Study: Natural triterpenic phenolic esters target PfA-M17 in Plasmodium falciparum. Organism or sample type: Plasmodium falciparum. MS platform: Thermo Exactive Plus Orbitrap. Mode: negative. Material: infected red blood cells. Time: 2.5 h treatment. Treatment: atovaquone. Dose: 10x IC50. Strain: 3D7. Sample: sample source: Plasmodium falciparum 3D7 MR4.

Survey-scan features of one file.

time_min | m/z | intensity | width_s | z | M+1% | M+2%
21.69 | 481.399 | 2.6e6 | 7 | 1 | 30 | 5
21.69 | 442.363 | 6.9e5 | 6 | 1 | 27 | -
21.69 | 529.339 | 3.8e5 | 6 | 1 | 27 | 27
21.69 | 357.311 | 3.3e6 | 6 | 1 | 22 | -
21.69 | 385.342 | 1.9e6 | 5 | 1 | 24 | -
21.69 | 417.332 | 1.2e6 | 6 | 1 | 25 | -
21.69 | 427.316 | 6.4e5 | 11 | 1 | 24 | -
21.72 | 378.336 | 1.9e6 | 7 | 1 | 25 | -
21.72 | 382.295 | 9.2e5 | 7 | 1 | 27 | -
21.72 | 414.313 | 6.9e5 | 6 | - | - | -
21.72 | 354.264 | 6.6e5 | 6 | 1 | 24 | -
21.73 | 385.306 | 9.8e5 | 6 | 1 | 23 | 10
21.74 | 426.333 | 5.8e5 | 6 | 1 | 28 | -
21.74 | 343.295 | 5.5e5 | 6 | 1 | 20 | -
21.75 | 484.374 | 9.8e5 | 6 | 1 | 28 | -
21.76 | 359.290 | 2.5e6 | 17 | 1 | 21 | -
21.76 | 521.394 | 1.8e6 | 6 | 1 | 29 | -
21.76 | 299.269 | 1.4e6 | 17 | - | - | -
21.76 | 286.238 | 5.0e5 | 6 | 1 | 16 | -
21.76 | 537.389 | 4.4e5 | 9 | 1 | 31 | -
21.76 | 368.290 | 4.3e5 | 5 | - | - | -
21.79 | 469.399 | 1.1e6 | 6 | 1 | 30 | -
21.79 | 386.290 | 5.0e5 | 7 | 1 | 25 | -
21.80 | 406.343 | 9.7e5 | 9 | 1 | 26 | -
21.80 | 397.342 | 9.0e5 | 8 | 1 | 24 | -
21.80 | 434.289 | 4.7e5 | 7 | 1 | 24 | -
21.81 | 543.294 | 5.3e5 | 5 | 1 | 37 | -
21.83 | 455.347 | 1.1e6 | 8 | 1 | 26 | -
21.83 | 431.302 | 3.8e5 | 9 | - | - | -
21.84 | 485.358 | 2.4e6 | 6 | 1 | 28 | 6
21.84 | 528.472 | 7.8e5 | 7 | 1 | 35 | -
21.84 | 461.314 | 4.6e5 | 9 | 1 | 27 | 30
21.85 | 483.379 | 1.7e6 | 6 | 1 | 30 | -
21.86 | 415.353 | 4.0e6 | 7 | 1 | 25 | 3
21.86 | 498.353 | 8.8e5 | 6 | 1 | 27 | -
21.86 | 853.732 | 5.8e5 | 4 | 1 | 48 | -
21.86 | 474.309 | 4.1e5 | 5 | 1 | 20 | 28
21.87 | 317.211 | 1.0e6 | 10 | 1 | 22 | -
21.87 | 338.269 | 5.3e5 | 6 | 1 | 21 | -
21.87 | 509.392 | 4.5e5 | 7 | - | - | -
21.88 | 488.410 | 3.4e6 | 6 | - | - | -
21.88 | 503.421 | 5.8e5 | 5 | 1 | 35 | -
21.88 | 463.365 | 5.8e5 | 6 | 1 | 23 | 27
21.89 | 765.680 | 2.1e6 | 4 | 1 | 52 | 13
21.89 | 514.376 | 4.2e5 | 7 | 1 | 32 | 31
21.89 | 674.566 | 3.8e5 | 7 | 1 | 34 | -
21.89 | 759.662 | 3.8e5 | 6 | 1 | 43 | -
21.89 | 533.412 | 3.0e6 | 7 | 1 | 30 | 5
21.89 | 532.416 | 1.6e6 | 7 | - | - | -
21.89 | 373.261 | 5.4e5 | 5 | - | - | -
21.89 | 433.318 | 3.8e5 | 31 | 1 | 25 | 34
21.90 | 783.691 | 2.6e6 | 5 | 1 | 51 | 13
21.90 | 582.446 | 6.2e5 | 7 | 1 | 31 | -
21.90 | 380.279 | 5.3e5 | 7 | 1 | 21 | -
21.90 | 387.321 | 4.0e5 | 7 | - | - | -
21.91 | 443.347 | 6.9e5 | 7 | 1 | 24 | -
21.92 | 318.242 | 4.2e5 | 5 | - | - | -
21.92 | 354.264 | 4.0e5 | 7 | 1 | 28 | -
21.93 | 449.337 | 1.3e6 | 6 | 1 | 29 | -
21.93 | 445.326 | 8.3e5 | 6 | 1 | 26 | -
21.93 | 455.420 | 6.9e5 | 5 | 1 | 30 | -
21.93 | 433.354 | 5.0e5 | 8 | 1 | 25 | 25
21.93 | 484.410 | 4.9e5 | 22 | 1 | 30 | -
21.93 | 376.261 | 3.7e5 | 5 | - | - | -
21.94 | 337.285 | 1.7e6 | 9 | 1 | 22 | -
21.94 | 340.284 | 4.2e5 | 6 | - | - | -
21.94 | 397.378 | 3.8e5 | 10 | - | - | -
21.95 | 370.259 | 9.8e5 | 5 | 1 | 22 | -
21.95 | 457.399 | 8.9e5 | 13 | - | - | -
21.95 | 414.285 | 5.3e5 | 6 | 1 | 24 | -
21.95 | 405.288 | 5.3e5 | 5 | - | - | -
21.95 | 369.311 | 4.0e5 | 6 | 1 | 26 | -
21.96 | 429.331 | 7.3e5 | 7 | 1 | 23 | -
21.97 | 432.383 | 1.8e6 | 10 | 1 | 30 | -
21.97 | 497.394 | 9.3e5 | 6 | 1 | 31 | -
21.98 | 396.347 | 1.5e6 | 15 | 1 | 27 | -
21.98 | 568.504 | 1.2e6 | 13 | 1 | 36 | 6
21.98 | 444.343 | 5.6e5 | 5 | 1 | 19 | -
21.98 | 386.269 | 4.9e5 | 5 | 1 | 27 | -
21.99 | 466.363 | 1.0e6 | 6 | 1 | 28 | -
21.99 | 335.269 | 4.7e5 | 13 | 1 | 23 | -
21.99 | 484.326 | 3.7e5 | 5 | 1 | 26 | -
22.00 | 421.379 | 3.7e5 | 7 | 1 | 31 | -
22.01 | 481.399 | 2.7e6 | 7 | 1 | 30 | 4
22.03 | 299.201 | 6.2e5 | 5 | 1 | 25 | -
22.03 | 427.316 | 5.0e5 | 14 | 1 | 25 | -
22.04 | 373.306 | 5.5e5 | 6 | 1 | 21 | -
22.04 | 441.404 | 4.2e5 | 13 | 1 | 27 | -
22.05 | 468.379 | 4.3e5 | 10 | 1 | 28 | -
22.06 | 466.388 | 5.0e5 | 7 | 1 | 29 | -
22.07 | 378.337 | 3.1e6 | 7 | 1 | 27 | 3
22.08 | 414.313 | 2.1e6 | 6 | - | - | -
22.08 | 416.310 | 6.7e5 | 6 | 1 | 25 | -
22.08 | 469.399 | 4.5e5 | 7 | 1 | 29 | -
22.09 | 387.322 | 8.6e5 | 13 | 1 | 24 | -
22.09 | 326.269 | 6.3e5 | 6 | 1 | 19 | -
22.09 | 351.300 | 5.4e5 | 5 | 1 | 24 | -
22.09 | 430.327 | 4.1e5 | 7 | - | - | -
22.10 | 454.352 | 5.1e5 | 6 | 1 | 25 | -
22.11 | 458.351 | 6.8e5 | 6 | 1 | 27 | 29
